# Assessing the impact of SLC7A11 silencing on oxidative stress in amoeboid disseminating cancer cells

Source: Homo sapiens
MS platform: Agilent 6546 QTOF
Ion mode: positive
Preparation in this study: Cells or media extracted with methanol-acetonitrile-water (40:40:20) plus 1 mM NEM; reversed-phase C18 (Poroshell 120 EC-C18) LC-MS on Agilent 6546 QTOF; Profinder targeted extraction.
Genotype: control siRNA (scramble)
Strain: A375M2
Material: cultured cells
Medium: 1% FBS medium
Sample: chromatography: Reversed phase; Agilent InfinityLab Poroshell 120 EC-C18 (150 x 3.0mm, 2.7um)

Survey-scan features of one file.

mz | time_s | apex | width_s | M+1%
862.662 | 271 | 3.3e3 | 11 | -
868.667 | 271 | 2.9e3 | 20 | -
1044.633 | 271 | 2.7e3 | 26 | -
764.785 | 272 | 5.9e3 | 61 | -
959.985 | 272 | 4.0e3 | 7 | -
676.750 | 272 | 3.5e3 | 80 | -
265.885 | 272 | 2.8e3 | 16 | -
967.060 | 272 | 2.6e3 | 21 | -
216.897 | 273 | 4.5e3 | 23 | -
321.874 | 273 | 4.3e3 | 11 | -
802.739 | 273 | 4.3e3 | 9 | -
472.799 | 273 | 2.9e3 | 10 | -
396.885 | 274 | 6.9e3 | 13 | -
440.849 | 274 | 4.2e3 | 18 | -
420.841 | 274 | 3.6e3 | 11 | -
512.780 | 274 | 3.6e3 | 39 | -
961.964 | 274 | 2.9e3 | 8 | -
409.858 | 275 | 3.2e3 | 6 | -
180.941 | 275 | 2.6e3 | 7 | -
414.854 | 276 | 4.2e3 | 9 | -
550.873 | 276 | 4.1e3 | 20 | -
572.869 | 276 | 2.9e3 | 14 | -
510.826 | 277 | 5.5e3 | 66 | -
824.701 | 277 | 3.9e3 | 12 | -
432.819 | 277 | 3.4e3 | 19 | -
960.965 | 277 | 3.3e3 | 32 | -
454.871 | 277 | 2.9e3 | 32 | -
200.937 | 278 | 6.6e3 | 126 | -
398.887 | 278 | 4.1e3 | 12 | -
156.919 | 278 | 3.0e3 | 27 | -
923.016 | 279 | 4.6e3 | 21 | -
466.783 | 279 | 3.2e3 | 31 | -
943.987 | 280 | 5.7e3 | 87 | -
332.858 | 280 | 4.6e3 | 11 | -
994.661 | 280 | 3.4e3 | 68 | -
100.963 | 281 | 6.2e3 | 58 | -
967.070 | 282 | 3.0e3 | 15 | -
508.002 | 282 | 2.7e3 | 22 | -
252.873 | 283 | 4.5e3 | 53 | -
409.853 | 283 | 3.7e3 | 71 | -
